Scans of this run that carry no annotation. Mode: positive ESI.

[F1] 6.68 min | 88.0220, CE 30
Product m/z,norm. int.
70.066,100
72.999,10
69.071,8
56.051,5
68.050,2

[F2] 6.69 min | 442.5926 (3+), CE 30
Product m/z,norm. int.
442.597,100
598.336,46
175.120,37
598.836,32
576.334,18
562.810,15
576.837,12
585.337,11
157.134,11
585.836,9
599.336,8
563.318,8
370.231,7
577.333,7
387.197,7
474.233,7
586.344,6
112.087,6
470.291,6
436.921,5
185.128,5
587.315,5

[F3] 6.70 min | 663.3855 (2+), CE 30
Product m/z,norm. int.
654.380,100
654.886,96
175.118,66
655.380,33
645.872,32
1151.643,21
633.367,19
663.379,18
646.369,17
576.334,16
633.866,15
576.833,11
1134.623,10
642.366,10
624.363,8
1152.632,8
585.336,8
642.876,8
646.868,7
1135.602,6
708.943,5
602.031,5

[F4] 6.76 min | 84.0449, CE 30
Product m/z,norm. int.
84.045,100
56.050,20
55.055,3
71.952,1

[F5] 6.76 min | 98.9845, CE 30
Product m/z,norm. int.
98.984,100
71.050,2
70.066,1
81.071,1
83.014,1
55.055,1
59.960,1

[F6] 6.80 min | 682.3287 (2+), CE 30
Product m/z,norm. int.
129.102,100
1009.433,54
1122.515,23
1010.434,21
835.364,18
242.150,13
337.224,12
922.388,12
355.236,10
1123.533,8
836.363,7
197.165,6
923.389,5
1011.399,4
130.106,4
240.134,3
508.222,3
171.113,3
278.130,3
906.408,3
356.235,3
852.963,2

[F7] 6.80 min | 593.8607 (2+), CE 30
Product m/z,norm. int.
136.062,100
213.159,64
185.165,61
875.497,56
676.364,41
974.564,38
86.097,38
129.102,34
804.455,26
605.322,20
97.029,19
164.057,15
805.451,15
975.559,15
560.917,14
876.474,14
312.229,11
416.867,11
171.113,10
677.366,10
402.731,10
487.779,9

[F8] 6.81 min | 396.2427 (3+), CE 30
Product m/z,norm. int.
129.102,100
86.097,92
185.164,71
676.366,55
549.303,46
875.491,39
283.177,34
143.082,31
186.124,29
402.731,27
605.322,26
84.081,24
200.139,22
805.451,21
115.087,21
197.131,19
221.074,18
804.455,18
438.249,18
275.656,18
249.106,16
275.153,15

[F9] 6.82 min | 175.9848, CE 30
Product m/z,norm. int.
88.022,100
130.033,86
114.957,20
117.980,18
115.964,13
116.972,9
132.967,8
161.971,4
131.036,4
161.009,4
89.025,4
84.960,4
143.959,4
74.938,3
86.006,2
95.017,2
133.975,2

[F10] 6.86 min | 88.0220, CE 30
Product m/z,norm. int.
70.066,100
72.999,9
69.071,7
56.050,3
68.050,3

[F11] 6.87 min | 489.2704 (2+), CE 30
Product m/z,norm. int.
407.736,100
489.275,78
86.097,45
299.694,31
372.708,31
408.244,30
381.226,26
189.107,23
744.425,18
70.066,17
291.181,16
432.733,13
351.201,12
847.414,11
647.367,10
398.736,9
351.701,9
217.103,8
373.215,8
300.197,8
381.728,7
175.120,7

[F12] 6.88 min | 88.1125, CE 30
Product m/z,norm. int.
70.066,100
72.999,8
56.050,4
72.045,4
69.071,3
68.050,2
71.069,2

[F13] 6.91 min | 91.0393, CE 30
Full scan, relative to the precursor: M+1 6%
Product m/z,norm. int.
72.082,100
59.031,20
73.046,11
70.066,7
77.041,5
58.034,4
65.039,4

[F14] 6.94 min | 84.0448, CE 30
Product m/z,norm. int.
84.045,100
56.050,19
55.055,2

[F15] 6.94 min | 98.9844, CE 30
Product m/z,norm. int.
98.984,100
71.050,1
80.975,1
70.066,1
83.086,1
55.055,1
72.948,1
93.014,1

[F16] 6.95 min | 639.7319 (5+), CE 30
Product m/z,norm. int.
618.338,100
731.430,92
400.144,72
619.347,46
703.426,42
235.118,40
600.325,40
531.311,37
590.337,32
732.427,28
717.834,28
606.298,26
942.468,23
469.267,23
528.246,22
226.118,21
668.869,21
403.245,20
263.089,20
547.796,19
605.322,19
540.977,19

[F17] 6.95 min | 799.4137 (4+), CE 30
Product m/z,norm. int.
731.426,100
732.424,53
400.144,49
703.427,46
669.354,33
618.338,30
547.795,29
942.467,27
483.274,23
660.853,22
253.091,20
930.481,20
528.246,19
795.421,19
668.869,18
965.521,17
704.435,16
235.118,15
312.192,15
727.377,15
483.778,15
660.354,15

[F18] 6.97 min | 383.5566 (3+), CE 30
Product m/z,norm. int.
86.097,100
129.102,43
707.359,33
354.185,25
570.309,23
231.125,13
216.135,12
110.072,11
199.181,11
708.371,11
354.691,10
423.236,10
84.081,8
87.101,6
571.302,6
461.752,6
120.081,6
560.300,5
97.735,4
444.760,4
835.446,4
280.650,4

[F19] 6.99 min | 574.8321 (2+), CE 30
Product m/z,norm. int.
86.097,100
129.103,79
707.357,69
922.496,67
199.181,45
570.306,34
216.135,34
923.468,25
708.353,22
110.071,20
354.185,19
461.752,16
197.128,15
186.088,15
227.177,14
231.125,13
169.133,13
682.342,13
791.415,12
835.446,12
423.236,12
84.081,11

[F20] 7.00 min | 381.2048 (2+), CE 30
Product m/z,norm. int.
129.103,100
90.056,65
175.072,51
88.040,43
354.837,38
72.082,36
130.049,31
84.081,26
86.097,22
201.087,20
460.278,20
102.055,19
228.170,18
71.406,18
160.062,13
284.124,13
242.187,11
336.826,11
203.065,10
256.128,10
559.345,9
243.134,9

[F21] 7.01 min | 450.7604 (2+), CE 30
Product m/z,norm. int.
72.082,100
86.097,98
129.102,54
215.102,23
200.139,21
275.171,20
187.107,19
460.249,16
147.077,16
169.097,14
573.328,10
199.181,10
346.211,9
297.157,9
341.219,8
228.135,8
299.173,8
686.418,7
229.118,7
801.434,7
201.125,7
227.177,6

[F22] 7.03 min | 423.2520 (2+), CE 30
Product m/z,norm. int.
70.066,100
418.217,80
147.113,59
129.102,56
84.081,39
130.086,39
244.144,32
300.686,31
600.367,26
423.252,25
71.493,24
628.347,23
699.391,22
717.415,21
218.151,17
601.359,17
671.403,16
672.394,15
86.097,15
419.226,14
287.151,14
133.942,12

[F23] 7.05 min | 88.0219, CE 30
Product m/z,norm. int.
70.066,100
72.999,10
69.071,7
56.050,4
60.082,2

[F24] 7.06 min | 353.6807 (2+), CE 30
Product m/z,norm. int.
245.113,100
170.061,90
159.093,50
129.102,35
70.066,27
132.082,20
69.924,18
171.062,11
246.117,10
84.081,9
276.169,8
144.080,7
130.065,6
148.060,5
373.208,4
227.102,4
544.612,4
449.169,4
289.132,4
408.777,4
84.401,4
269.821,3

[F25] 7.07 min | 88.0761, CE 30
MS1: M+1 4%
Product m/z,norm. int.
88.076,100
70.066,25
72.999,2
69.071,2
56.050,1

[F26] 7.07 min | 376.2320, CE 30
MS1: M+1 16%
Product m/z,norm. int.
218.080,100
188.090,96
238.879,87
69.996,80
87.044,75
159.161,69

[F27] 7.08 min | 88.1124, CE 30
Product m/z,norm. int.
70.066,100
72.999,9
72.045,4
56.050,4
60.082,3
71.069,3
69.071,2

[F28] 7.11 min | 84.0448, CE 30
Product m/z,norm. int.
84.045,100
56.050,20
55.055,2
56.966,1
71.952,1

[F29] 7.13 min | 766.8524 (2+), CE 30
Product m/z,norm. int.
716.343,100
133.062,67
944.454,65
829.417,45
1301.558,43
1116.515,40
232.131,40
1273.569,37
1302.590,33
945.448,31
186.087,30
717.350,26
1001.486,25
1117.492,24
1173.510,23
215.102,22
173.055,20
288.081,18
217.136,18
686.298,17
1174.502,16
1274.580,13

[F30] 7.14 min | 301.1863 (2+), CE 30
Product m/z,norm. int.
86.097,100
359.239,91
197.128,83
246.157,50
129.066,31
288.201,30
84.045,24
157.134,20
211.119,19
360.243,17
185.128,14
215.138,14
189.124,14
112.087,8
198.132,8
228.144,7
102.055,7
271.176,7
70.066,6
115.087,6
472.329,6
175.120,6

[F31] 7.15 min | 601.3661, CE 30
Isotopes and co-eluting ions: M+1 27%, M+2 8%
Product m/z,norm. int.
601.362,100
488.282,92
211.119,19
215.139,19
470.277,17
271.176,15
342.213,11
243.134,10
583.353,10
472.319,9
70.066,8
489.285,7
186.124,6
359.239,6
86.098,5
471.270,5
229.131,5
153.826,4
112.087,4
113.072,4
288.201,4
363.908,4

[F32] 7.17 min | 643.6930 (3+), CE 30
Product m/z,norm. int.
225.099,100
186.124,70
1049.509,55
1293.696,37
730.907,31
1294.667,27
245.186,26
216.132,25
842.940,24
418.771,24
1162.568,24
173.129,24
618.384,24
290.160,22
242.904,20
220.085,19
216.806,18

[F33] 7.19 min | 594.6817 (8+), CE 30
Product m/z,norm. int.
788.404,100
787.921,67
561.913,65
1102.897,61
689.361,59
1051.575,55
687.374,52
330.285,51

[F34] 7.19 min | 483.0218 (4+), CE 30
Product m/z,norm. int.
225.100,100
1049.509,68
186.124,53
1150.964,52
1032.719,50
216.135,49
1797.493,47
581.806,44
1050.509,41
582.312,40
150.443,39
266.527,38
230.812,38
481.515,38
244.223,37
263.730,33

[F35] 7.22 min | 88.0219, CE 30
Product m/z,norm. int.
70.066,100
72.999,8
69.071,8
56.050,3
68.050,2

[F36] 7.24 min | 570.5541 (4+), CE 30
Product m/z,norm. int.
646.335,100
392.202,91
378.201,76
378.704,52
407.853,46
493.240,43
542.772,41
783.389,39
647.336,35
784.388,32
1082.582,32
441.733,30
330.850,28
594.000,26
1482.534,26
370.197,24
158.610,23
175.090,23
523.466,21

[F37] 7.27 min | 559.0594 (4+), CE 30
Product m/z,norm. int.
795.953,100
231.098,64
657.690,47
208.109,36
226.396,36
383.460,36
160.170,34

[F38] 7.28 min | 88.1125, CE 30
Product m/z,norm. int.
70.066,100
72.999,8
69.923,6
69.071,4
56.051,4
68.050,3
72.045,3
71.069,2

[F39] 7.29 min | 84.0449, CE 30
Product m/z,norm. int.
84.045,100
56.050,22
55.055,3
70.885,1
71.953,1

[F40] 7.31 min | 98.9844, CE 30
Product m/z,norm. int.
98.984,100
55.055,1
83.086,1
70.066,1
71.050,1
82.030,1
81.071,1
58.076,1

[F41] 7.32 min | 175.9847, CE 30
Product m/z,norm. int.
88.022,100
130.033,88
114.957,19
117.980,18
115.964,11
116.972,8
132.967,8
161.969,6
131.036,5
84.960,5
143.959,4
89.026,4
161.009,3
133.975,2
86.007,2
74.938,2

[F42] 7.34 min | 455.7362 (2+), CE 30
Product m/z,norm. int.
129.102,100
84.081,73
226.154,30
70.066,22
391.230,16
294.182,14
120.081,13
70.299,13
520.232,10
244.166,5
166.085,5
101.107,5
258.161,5
521.235,5
231.148,5
405.210,4
259.144,4
199.109,4
503.217,4
276.169,4
116.071,3
277.116,3

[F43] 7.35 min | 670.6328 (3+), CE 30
Product m/z,norm. int.
794.358,100
148.060,97
233.097,94
259.088,93
258.110,88
261.089,83
1833.292,68
913.306,66
1808.020,63
376.117,62
201.125,53
316.206,52
507.397,52
286.083,50
409.051,46
265.535,42

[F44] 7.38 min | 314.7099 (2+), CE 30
Product m/z,norm. int.
86.097,100
402.247,36
515.326,36
69.636,13
289.163,11
516.337,10
199.180,10
69.070,7
403.252,6
87.101,4
385.218,4
57.071,3
251.128,3
254.126,3
71.086,3
261.113,3
167.107,3
384.237,2
117.074,2
209.117,2
85.102,2
219.104,2

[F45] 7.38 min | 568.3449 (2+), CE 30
Product m/z,norm. int.
86.097,100
445.288,26
219.135,18
917.562,16
691.391,16
199.181,15
804.477,14
129.102,14
445.785,10
805.473,7
84.081,6
673.387,6
87.101,6
889.564,6
601.820,6
172.109,5
474.322,5
890.547,5
456.305,5
268.164,5
871.548,5
205.332,5

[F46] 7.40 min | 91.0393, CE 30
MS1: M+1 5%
Product m/z,norm. int.
72.082,100
59.031,24
73.046,11
70.066,9
77.041,6
87.896,4
62.023,4

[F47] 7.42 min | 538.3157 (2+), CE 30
Product m/z,norm. int.
120.081,100
129.102,52
186.124,23
90.056,17
84.081,15
177.102,14
267.180,11
237.124,11
750.697,11
536.447,9
285.195,9
409.051,8
115.532,8
244.611,8
456.758,8
266.382,8
83.541,7

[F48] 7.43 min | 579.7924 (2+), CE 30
Product m/z,norm. int.
120.081,100
233.164,56
86.097,52
129.102,30
245.076,22
237.135,21
671.254,18
898.412,15
134.045,11
336.199,11
110.072,10
636.340,9
409.185,9
97.734,9
365.228,8
102.055,8
84.082,8
234.167,7
1011.490,7
136.062,7
672.278,6
681.228,6

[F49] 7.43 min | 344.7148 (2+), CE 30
Product m/z,norm. int.
72.082,100
133.086,62
89.060,60
129.102,39
201.125,26
230.150,25
260.199,21
327.205,16
177.113,12
86.097,10
229.118,10
361.243,9
169.087,9
84.082,8
55.056,7
102.055,7
88.076,6
571.341,6
109.065,6
263.126,6
65.865,5
101.060,5

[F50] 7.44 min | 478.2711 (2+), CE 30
Product m/z,norm. int.
120.081,100
492.296,63
129.102,56
707.429,47
176.107,45
221.130,29
620.391,25
708.425,16
175.118,16
493.292,15
404.739,14
84.081,13
808.452,12
354.216,11
310.696,11
216.135,11
231.115,11
478.275,10
409.727,9
121.085,7
322.188,7
71.086,6

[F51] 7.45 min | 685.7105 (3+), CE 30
Product m/z,norm. int.
911.998,100
912.495,92
912.991,28
797.959,27
797.467,22
455.189,18
913.490,18
570.850,15
676.397,14
571.354,13
733.424,13
571.821,12
798.451,12
199.178,11
783.951,10
783.451,9
903.490,9
741.938,9
230.078,9
628.362,9
903.980,9
628.856,8

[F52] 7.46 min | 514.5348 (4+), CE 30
Product m/z,norm. int.
684.898,100
685.409,70
685.906,41
571.821,40
628.362,32
628.871,24
457.267,23
741.938,21
912.495,20
199.181,19
456.943,18
911.998,18
797.468,17
1437.358,13
570.849,13
1251.002,13
1978.607,12
507.766,12
620.343,12
797.959,11
468.863,11
227.222,10

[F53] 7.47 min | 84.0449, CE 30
Product m/z,norm. int.
84.045,100
56.050,21
55.055,3
71.952,1
56.966,1

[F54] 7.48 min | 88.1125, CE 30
Product m/z,norm. int.
70.066,100
72.999,12
56.050,4
68.050,3
72.045,3
69.071,3
60.082,2

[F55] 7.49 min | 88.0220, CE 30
Product m/z,norm. int.
70.066,100
72.999,10
69.071,8
56.050,4
68.050,3
60.082,2

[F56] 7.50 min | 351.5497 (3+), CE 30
Product m/z,norm. int.
86.097,100
129.103,47
406.233,31
383.232,29
120.081,28
84.081,28
461.272,25
470.282,17
461.771,17
470.785,15
323.691,15
136.076,13
405.745,12
397.734,12
383.730,12
438.763,12
776.407,11
370.224,11
325.716,10
462.270,10
159.114,10
267.890,10

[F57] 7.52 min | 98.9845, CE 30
Product m/z,norm. int.
98.984,100
83.086,1
81.071,1
71.050,1
70.066,1
72.045,1
55.055,1
56.050,1
82.030,1
72.950,1
69.034,1

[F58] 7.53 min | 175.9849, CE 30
Product m/z,norm. int.
88.022,100
130.033,91
114.957,24
117.980,20
115.964,13
116.973,11
132.967,7
131.036,6
161.971,5
84.961,5
89.025,3
143.959,3
161.009,3
86.007,3
74.938,2
98.960,2
133.975,2

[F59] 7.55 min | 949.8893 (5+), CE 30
Product m/z,norm. int.
1444.726,100
1445.717,64
1094.572,32
977.519,30
722.876,29
1101.578,29
1446.754,29
1170.615,27
1465.785,26
819.678,26
1094.331,26
403.228,26
789.367,25
1101.920,25
1031.870,25
1003.508,25
1298.658,25
1101.236,25
1369.698,24
1095.087,24
1281.642,24
1042.500,23

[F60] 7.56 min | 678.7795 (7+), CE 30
Product m/z,norm. int.
722.874,100
723.373,63
585.250,48
723.868,40
714.363,36
716.295,29
916.372,28
907.468,24
787.325,24
442.234,24
656.366,24
355.161,22
403.229,21
643.306,20
1042.510,19
685.355,17
544.214,17
769.629,17
773.894,17
650.341,17
785.411,17
789.369,17

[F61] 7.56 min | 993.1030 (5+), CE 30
Product m/z,norm. int.
1660.826,100
1148.597,74
1005.442,74
826.424,67
1661.767,65
830.906,62
1148.855,61
1148.338,58
1101.912,55
1031.866,54
936.480,52
355.160,49
1025.516,48
1465.785,48
1149.114,48
826.697,48
1351.666,46
831.407,45
1101.578,42
619.303,42
907.807,41
1006.474,40

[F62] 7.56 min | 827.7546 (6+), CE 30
Product m/z,norm. int.
831.401,100
830.902,74
993.529,63
907.469,55
916.373,54
773.907,54
1005.449,51
769.396,48
907.807,46
935.970,43
936.486,42
901.459,41
822.408,40
950.810,36
778.380,35
769.639,35
1239.665,32
769.902,31
936.976,30
901.792,30
908.144,30
355.160,28

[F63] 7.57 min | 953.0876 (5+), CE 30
Product m/z,norm. int.
1444.726,100
1445.719,72
1170.614,43
722.874,39
823.439,34
1369.698,31
1446.710,31
1106.895,30
1107.563,30
950.476,30
789.363,28
403.228,27
830.668,27
823.929,26
1042.507,26
830.433,25
355.158,25
1298.657,25
1299.668,24
1030.868,24
1098.567,24
1003.509,24

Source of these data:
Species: Homo sapiens
Acquired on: Agilent 6545 QTOF
This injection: material: breast cancer cells; strain: MDA-MB-231; extract: 80% methanol; genotype: control (empty vector); chromatography: Reversed phase; Agilent InfityLab Poroshell 120 SB-C18 (100 x 2.1mm, 2.7um)
Study: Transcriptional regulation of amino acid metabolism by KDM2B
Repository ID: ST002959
